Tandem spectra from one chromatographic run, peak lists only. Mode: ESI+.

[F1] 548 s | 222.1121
Product m/z | abundance
:--- | :---
109.0518 | 0.08
110.0595 | 0.07
134.0959 | 0.18
137.0590 | 0.05
150.0909 | 0.08
152.0707 | 0.04
162.0909 | 0.44
176.1066 | 1.00
178.0859 | 0.58
180.1015 | 0.77
194.1176 | 0.05
204.1014 | 0.35
222.1103 | 0.99

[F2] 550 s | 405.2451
Product m/z | abundance
:--- | :---
373.2188 | 1.00
387.2345 | 0.63
405.2452 | 0.50

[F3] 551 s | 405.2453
Product m/z | abundance
:--- | :---
373.2186 | 1.00
387.2343 | 0.62
405.2447 | 0.45

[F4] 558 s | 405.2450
Product m/z | abundance
:--- | :---
373.2190 | 1.00
387.2346 | 0.17
405.2452 | 0.28

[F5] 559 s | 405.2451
Product m/z | abundance
:--- | :---
373.2191 | 1.00
387.2347 | 0.21
405.2453 | 0.31

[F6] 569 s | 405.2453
Product m/z | abundance
:--- | :---
373.2188 | 0.12
387.2346 | 1.00
405.2453 | 0.44

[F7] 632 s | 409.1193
Product m/z | abundance
:--- | :---
107.0090 | 0.02
155.9689 | 0.01
232.8544 | 0.01
293.3224 | 0.02
327.1774 | 0.12
329.1928 | 0.33
337.1375 | 0.02
339.9749 | 0.02
409.1192 | 1.00

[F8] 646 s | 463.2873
Product m/z | abundance
:--- | :---
431.2609 | 1.00
445.2772 | 0.11
463.2870 | 0.55

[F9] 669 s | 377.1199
Product m/z | abundance
:--- | :---
75.9196 | 0.02
86.0243 | 0.02
115.9928 | 0.02
129.1014 | 0.02
175.1127 | 0.02
198.9623 | 0.02
291.0456 | 0.04
297.9418 | 0.02
319.1150 | 0.07
377.1196 | 1.00

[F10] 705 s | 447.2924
Product m/z | abundance
:--- | :---
446.2799 | 0.14
447.2918 | 1.00

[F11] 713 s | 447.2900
Product m/z | abundance
:--- | :---
138.9577 | 0.01
447.2922 | 1.00

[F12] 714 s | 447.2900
Product m/z | abundance
:--- | :---
138.9575 | 0.01
447.2916 | 1.00

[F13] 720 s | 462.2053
Product m/z | abundance
:--- | :---
59.0487 | 0.26
118.1393 | 0.04
134.9429 | 0.05
136.9591 | 1.00
154.9696 | 0.05
195.0007 | 0.33
212.1239 | 0.04
232.9829 | 0.04
257.1345 | 0.11
271.1490 | 0.08
272.1071 | 0.04
290.9467 | 0.04
363.9533 | 0.04
390.2566 | 0.16
444.2583 | 0.06

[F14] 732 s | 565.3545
Product m/z | abundance
:--- | :---
373.2185 | 0.17
374.2220 | 0.35
547.3436 | 0.64
565.3544 | 1.00

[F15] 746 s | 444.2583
Product m/z | abundance
:--- | :---
59.0492 | 0.17
59.9657 | 0.07
78.9767 | 0.08
96.0221 | 0.08
130.1750 | 0.08
149.0233 | 0.54
162.8646 | 0.07
207.0646 | 0.64
270.1666 | 0.40
315.3760 | 0.07
323.1480 | 0.77
365.7107 | 0.08
386.2206 | 0.07
444.2632 | 1.00

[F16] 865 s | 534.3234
Product m/z | abundance
:--- | :---
93.0082 | 0.07
151.0516 | 0.07
314.1928 | 0.15
502.2972 | 1.00
534.3229 | 0.20

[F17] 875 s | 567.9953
Product m/z | abundance
:--- | :---
224.9682 | 0.12
242.9793 | 0.07
293.9720 | 0.16
323.0111 | 1.00

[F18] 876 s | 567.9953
Product m/z | abundance
:--- | :---
224.9684 | 0.10
242.9782 | 0.06
293.9718 | 0.16
316.1678 | 0.06
323.0110 | 1.00

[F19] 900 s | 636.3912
Product m/z | abundance
:--- | :---
430.2768 | 1.00
431.2603 | 0.49
432.2642 | 0.10
604.3654 | 0.21
605.3690 | 0.07
636.3918 | 0.16

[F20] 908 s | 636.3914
Product m/z | abundance
:--- | :---
430.2768 | 1.00
431.2645 | 0.28
432.2636 | 0.05
604.3654 | 0.19
605.3687 | 0.05
636.3919 | 0.14

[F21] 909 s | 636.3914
Product m/z | abundance
:--- | :---
430.2770 | 1.00
431.2690 | 0.24
432.2640 | 0.04
604.3657 | 0.18
605.3687 | 0.05
636.3922 | 0.15

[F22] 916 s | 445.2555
Product m/z | abundance
:--- | :---
98.9833 | 0.08
191.0578 | 0.10
209.0679 | 0.07
231.0881 | 0.07
249.1001 | 0.14
249.8419 | 0.05
289.1306 | 0.11
307.1420 | 0.10
329.1602 | 0.09
387.2030 | 0.08
445.2598 | 1.00

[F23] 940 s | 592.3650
Product m/z | abundance
:--- | :---
372.2349 | 0.17
387.2347 | 0.06
560.3395 | 1.00
561.3426 | 0.28
592.3655 | 0.26

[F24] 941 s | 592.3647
Product m/z | abundance
:--- | :---
372.2350 | 0.18
387.2345 | 0.06
560.3393 | 1.00
561.3425 | 0.28
592.3654 | 0.27

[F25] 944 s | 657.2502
Product m/z | abundance
:--- | :---
82.9932 | 0.05
117.0539 | 0.06
129.0512 | 0.05
141.0836 | 0.04
149.0219 | 0.12
193.0477 | 0.15
277.0676 | 0.66
300.0960 | 0.04
305.0991 | 0.78
323.1458 | 0.05
352.1476 | 0.07
359.0750 | 0.04
375.1404 | 0.99
393.1516 | 0.28
403.1722 | 1.00
425.0828 | 0.05
431.4251 | 0.05
439.5258 | 0.05
482.4867 | 0.05
541.1677 | 0.27
616.4904 | 0.05
657.2441 | 0.78

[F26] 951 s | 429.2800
Product m/z | abundance
:--- | :---
386.2223 | 0.03
387.2345 | 0.07
388.2376 | 0.01
429.2809 | 1.00

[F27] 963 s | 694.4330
Product m/z | abundance
:--- | :---
488.3178 | 0.70
489.3014 | 1.00
662.4067 | 0.12
694.4301 | 0.20

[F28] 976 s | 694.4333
Product m/z | abundance
:--- | :---
314.1938 | 0.05
488.3184 | 1.00
489.3018 | 0.36
662.4073 | 0.15
694.4330 | 0.20

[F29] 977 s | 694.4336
Product m/z | abundance
:--- | :---
314.1934 | 0.07
488.3183 | 1.00
489.3018 | 0.29
662.4073 | 0.14
694.4318 | 0.21

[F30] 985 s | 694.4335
Product m/z | abundance
:--- | :---
488.3185 | 1.00
489.3023 | 0.07
503.3148 | 0.05
662.4058 | 0.15
694.4341 | 0.21

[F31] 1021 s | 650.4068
Product m/z | abundance
:--- | :---
329.1917 | 0.05
430.2786 | 0.19
445.2802 | 0.10
488.2787 | 0.07
618.3814 | 1.00
650.4080 | 0.58

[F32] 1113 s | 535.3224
Product m/z | abundance
:--- | :---
331.2082 | 1.00
332.2115 | 0.14
535.3225 | 0.76

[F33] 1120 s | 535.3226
Product m/z | abundance
:--- | :---
331.2086 | 1.00
332.2119 | 0.14
535.3231 | 0.65

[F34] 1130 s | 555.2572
Product m/z | abundance
:--- | :---
69.0696 | 0.15
149.0230 | 1.00
150.0264 | 0.06
167.0336 | 0.08
199.0751 | 0.12
217.0855 | 0.54
218.0889 | 0.06
235.0961 | 0.13
253.1067 | 0.35
383.1120 | 0.13
401.1224 | 0.11

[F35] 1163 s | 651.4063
Product m/z | abundance
:--- | :---
447.2923 | 1.00
448.2959 | 0.18
651.4072 | 0.61

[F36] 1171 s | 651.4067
Product m/z | abundance
:--- | :---
447.2925 | 1.00
448.2958 | 0.21
651.4071 | 0.51

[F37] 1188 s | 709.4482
Product m/z | abundance
:--- | :---
505.3333 | 1.00
506.3368 | 0.22
709.4476 | 0.57

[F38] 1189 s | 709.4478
Product m/z | abundance
:--- | :---
505.3341 | 1.00
506.3376 | 0.24
709.4487 | 0.58

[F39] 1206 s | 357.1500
Product m/z | abundance
:--- | :---
68.1023 | 0.02
81.0697 | 0.03
94.0205 | 0.02
97.0798 | 0.02
108.1290 | 0.02
141.1055 | 0.02
173.8829 | 0.02
206.9584 | 0.02
236.1306 | 0.30
238.2843 | 0.02
272.3356 | 0.02
278.1779 | 0.06
299.0171 | 0.06
314.0406 | 0.30
315.0492 | 0.39
342.0242 | 0.03
357.1469 | 1.00

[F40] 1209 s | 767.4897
Product m/z | abundance
:--- | :---
563.3752 | 1.00
564.3767 | 0.09
767.4886 | 0.71

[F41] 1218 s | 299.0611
Product m/z | abundance
:--- | :---
95.0845 | 0.92
97.1006 | 0.52
109.1003 | 0.89
118.1311 | 0.59
122.0701 | 0.53
123.1166 | 0.55
133.8560 | 0.52
134.9575 | 0.48
135.0797 | 0.48
137.1316 | 0.54
145.1011 | 0.57
159.1159 | 1.00
173.0592 | 0.51
183.1160 | 0.48
184.8667 | 0.59
201.1625 | 0.50
210.1385 | 0.64
211.1459 | 0.60
253.1928 | 0.54
270.1974 | 0.55
281.2260 | 0.60
285.0284 | 0.61

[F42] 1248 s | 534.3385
Product m/z | abundance
:--- | :---
127.0754 | 0.15
191.1069 | 0.04
242.1007 | 0.04
328.2242 | 0.94
359.1845 | 0.07
415.2482 | 0.17
502.3117 | 0.05
534.3375 | 1.00

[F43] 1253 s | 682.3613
Product m/z | abundance
:--- | :---
60.0863 | 0.06
73.0643 | 0.15
132.0754 | 0.06
133.8711 | 0.06
135.1156 | 0.07
142.9320 | 0.06
147.1158 | 0.14
158.8954 | 0.07
163.1371 | 0.06
189.1330 | 0.06
189.1611 | 0.09
199.1306 | 0.14
213.1088 | 0.06
239.0446 | 0.12
253.2415 | 0.06
295.1092 | 0.14
337.0232 | 0.83
393.0849 | 0.84
457.4221 | 0.06
469.1155 | 0.25
525.1781 | 1.00
581.2393 | 0.90

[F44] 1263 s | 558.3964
Product m/z | abundance
:--- | :---
135.1159 | 0.01
185.1140 | 0.01
228.1190 | 0.01
338.2657 | 0.10
339.2699 | 0.01
352.2815 | 0.19
353.2629 | 0.05
390.2079 | 0.01
396.2707 | 0.05
438.3174 | 0.01
470.3438 | 0.02
526.3708 | 0.07
527.3683 | 0.01
558.3963 | 1.00

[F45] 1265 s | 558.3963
Product m/z | abundance
:--- | :---
125.8786 | 0.01
186.9450 | 0.01
228.1193 | 0.02
286.8458 | 0.01
298.9133 | 0.01
318.1186 | 0.01
338.2658 | 0.09
339.2690 | 0.01
352.2817 | 0.16
353.2608 | 0.05
390.2088 | 0.02
396.2721 | 0.05
396.8954 | 0.01
520.3337 | 0.01
526.3692 | 0.07
527.3721 | 0.01
558.3965 | 1.00

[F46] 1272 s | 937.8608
Product m/z | abundance
:--- | :---
197.0109 | 0.12
198.9900 | 0.09
213.0059 | 0.28
214.9853 | 0.36
217.0012 | 0.05
229.0009 | 1.00
230.9805 | 0.16
231.0168 | 0.06
232.9957 | 0.29
247.0115 | 0.46
248.9906 | 0.22

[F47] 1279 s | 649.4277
Product m/z | abundance
:--- | :---
389.2504 | 0.81
390.2543 | 0.04
593.3655 | 0.15
649.4273 | 1.00

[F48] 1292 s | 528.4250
Product m/z | abundance
:--- | :---
57.0707 | 0.25
64.0083 | 0.25
67.0369 | 0.25
77.9889 | 0.24
90.8696 | 0.29
114.1540 | 0.23
149.0232 | 0.29
160.0045 | 0.31
164.8398 | 0.26
188.8239 | 0.27
209.9279 | 0.25
210.1850 | 1.00
221.8017 | 0.29
238.2528 | 0.30
391.9985 | 0.26
440.1927 | 0.28
472.2808 | 0.27

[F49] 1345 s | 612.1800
Product m/z | abundance
:--- | :---
91.0570 | 1.00
149.0447 | 0.17
167.0552 | 0.37
239.0946 | 0.54
240.0957 | 0.18
241.0919 | 0.21
268.9775 | 0.16
270.9755 | 0.14
285.0090 | 0.44
286.0100 | 0.18
287.0085 | 0.31
299.0614 | 0.50
300.0620 | 0.24
301.0588 | 0.43
303.0198 | 0.22
304.0208 | 0.11
305.0183 | 0.17
346.9737 | 0.14
355.0692 | 0.22
356.0690 | 0.15
357.0672 | 0.38
420.9920 | 0.23

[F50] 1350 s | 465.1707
Product m/z | abundance
:--- | :---
191.0361 | 0.81
202.0270 | 0.13
203.0354 | 0.21
205.0516 | 0.35
207.0313 | 0.27
217.0519 | 0.33
219.0672 | 0.32
221.0442 | 0.14
236.0684 | 0.16
246.0908 | 0.25
247.0993 | 0.35
259.0974 | 0.21
260.1065 | 1.00
261.1140 | 0.62
274.1218 | 0.80
286.9849 | 0.18
301.0009 | 0.19
302.1526 | 0.29
362.1985 | 0.23
437.1462 | 0.18
442.1514 | 0.19
460.1661 | 0.50

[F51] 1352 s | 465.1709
Product m/z | abundance
:--- | :---
191.0362 | 0.85
203.0365 | 0.20
205.0517 | 0.41
207.0307 | 0.26
217.0520 | 0.28
219.0679 | 0.23
236.0702 | 0.18
246.0908 | 0.37
247.0991 | 0.41
259.0993 | 0.25
260.1065 | 1.00
261.1143 | 0.57
274.1220 | 0.84
286.9858 | 0.15
301.0004 | 0.16
301.1454 | 0.19
302.1542 | 0.36
341.0684 | 0.14
362.1980 | 0.19
437.1460 | 0.16
442.1533 | 0.16
460.1658 | 0.43

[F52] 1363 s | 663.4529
Product m/z | abundance
:--- | :---
383.1399 | 0.28
439.2024 | 0.76
495.2649 | 1.00
551.3268 | 0.06

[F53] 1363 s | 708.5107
Product m/z | abundance
:--- | :---
383.1398 | 0.06
439.2025 | 0.36
495.2651 | 1.00
551.3273 | 0.21

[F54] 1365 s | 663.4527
Product m/z | abundance
:--- | :---
327.0766 | 0.05
383.1400 | 0.27
439.2024 | 0.77
495.2650 | 1.00
551.3275 | 0.06

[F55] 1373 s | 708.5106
Product m/z | abundance
:--- | :---
227.2003 | 0.20
383.1415 | 0.06
439.2029 | 0.36
495.2650 | 1.00
551.3271 | 0.20

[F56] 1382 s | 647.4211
Product m/z | abundance
:--- | :---
56.9263 | 0.06
60.9202 | 0.06
71.9440 | 0.06
133.1689 | 0.06
152.0400 | 0.06
257.8524 | 0.06
264.9082 | 0.07
303.0491 | 0.07
313.2540 | 0.09
367.1114 | 0.10
423.1690 | 0.35
453.5395 | 0.06
479.2339 | 0.73
535.2935 | 1.00
535.3649 | 0.07
591.3595 | 0.21
621.7279 | 0.07

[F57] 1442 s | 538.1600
Product m/z | abundance
:--- | :---
91.0569 | 0.29
114.0719 | 0.05
149.0444 | 0.20
151.0401 | 0.05
167.0550 | 0.55
168.0546 | 0.10
169.0512 | 0.15
223.0613 | 0.05
225.0436 | 0.08
239.0939 | 0.11
241.0899 | 0.05
281.0486 | 0.04
283.0476 | 0.06
299.0610 | 0.82
300.0618 | 0.41
301.0585 | 1.00
344.9739 | 0.13
345.9740 | 0.09
346.9738 | 0.29
359.0255 | 0.05
361.0253 | 0.13
417.0313 | 0.06

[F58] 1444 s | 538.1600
Product m/z | abundance
:--- | :---
91.0570 | 0.26
114.0729 | 0.06
149.0444 | 0.19
151.0415 | 0.05
167.0549 | 0.55
168.0553 | 0.09
169.0518 | 0.17
225.0432 | 0.07
239.0947 | 0.08
240.0949 | 0.05
241.0910 | 0.07
281.0513 | 0.06
283.0508 | 0.08
299.0610 | 0.84
300.0611 | 0.42
301.0588 | 1.00
344.9758 | 0.11
345.9753 | 0.08
346.9729 | 0.30
359.0253 | 0.06
361.0256 | 0.13
417.0338 | 0.07

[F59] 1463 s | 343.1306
Product m/z | abundance
:--- | :---
55.0357 | 0.06
56.9067 | 0.07
56.9281 | 0.06
69.0752 | 0.05
83.9023 | 0.06
114.0049 | 0.06
119.8538 | 0.06
185.9323 | 0.06
253.1227 | 0.07
273.7808 | 0.06
281.1031 | 0.07
292.1507 | 0.07
294.8397 | 0.06
322.2009 | 0.06
343.1312 | 1.00

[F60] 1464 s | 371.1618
Product m/z | abundance
:--- | :---
63.0101 | 0.02
87.9722 | 0.02
219.9606 | 0.02
241.9914 | 0.02
253.0829 | 0.02
255.0816 | 0.03
270.7407 | 0.02
329.1928 | 0.16
371.1632 | 1.00

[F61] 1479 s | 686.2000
Product m/z | abundance
:--- | :---
91.0569 | 1.00
149.0445 | 0.20
167.0551 | 0.57
169.0516 | 0.15
225.0425 | 0.40
226.0433 | 0.13
227.0211 | 0.11
227.0407 | 0.13
239.0947 | 0.47
240.0964 | 0.17
241.0919 | 0.19
285.0090 | 0.17
287.0090 | 0.10
299.0612 | 0.28
300.0634 | 0.13
301.0580 | 0.20
303.0188 | 0.14
357.0681 | 0.12
359.0279 | 0.86
360.0285 | 0.53
361.0255 | 0.91
420.9916 | 0.10

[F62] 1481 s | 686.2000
Product m/z | abundance
:--- | :---
91.0570 | 1.00
114.0730 | 0.15
149.0446 | 0.20
167.0551 | 0.59
168.0546 | 0.11
169.0511 | 0.11
225.0423 | 0.40
226.0437 | 0.10
227.0205 | 0.10
227.0389 | 0.17
239.0947 | 0.42
240.0948 | 0.15
241.0914 | 0.14
285.0082 | 0.19
299.0611 | 0.25
300.0612 | 0.10
301.0588 | 0.22
357.0671 | 0.11
359.0278 | 0.80
360.0279 | 0.42
361.0258 | 0.86
420.9894 | 0.14

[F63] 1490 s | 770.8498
Product m/z | abundance
:--- | :---
90.9762 | 0.22
158.9637 | 0.55
226.9510 | 1.00
421.4046 | 0.04

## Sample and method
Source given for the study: environmental samples
MS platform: Q Exactive
Preparation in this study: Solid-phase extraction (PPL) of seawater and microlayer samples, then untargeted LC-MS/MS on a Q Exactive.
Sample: extract: solid-phase extraction (PPL); setting: seaspray mesocosm; material: filter
Dataset: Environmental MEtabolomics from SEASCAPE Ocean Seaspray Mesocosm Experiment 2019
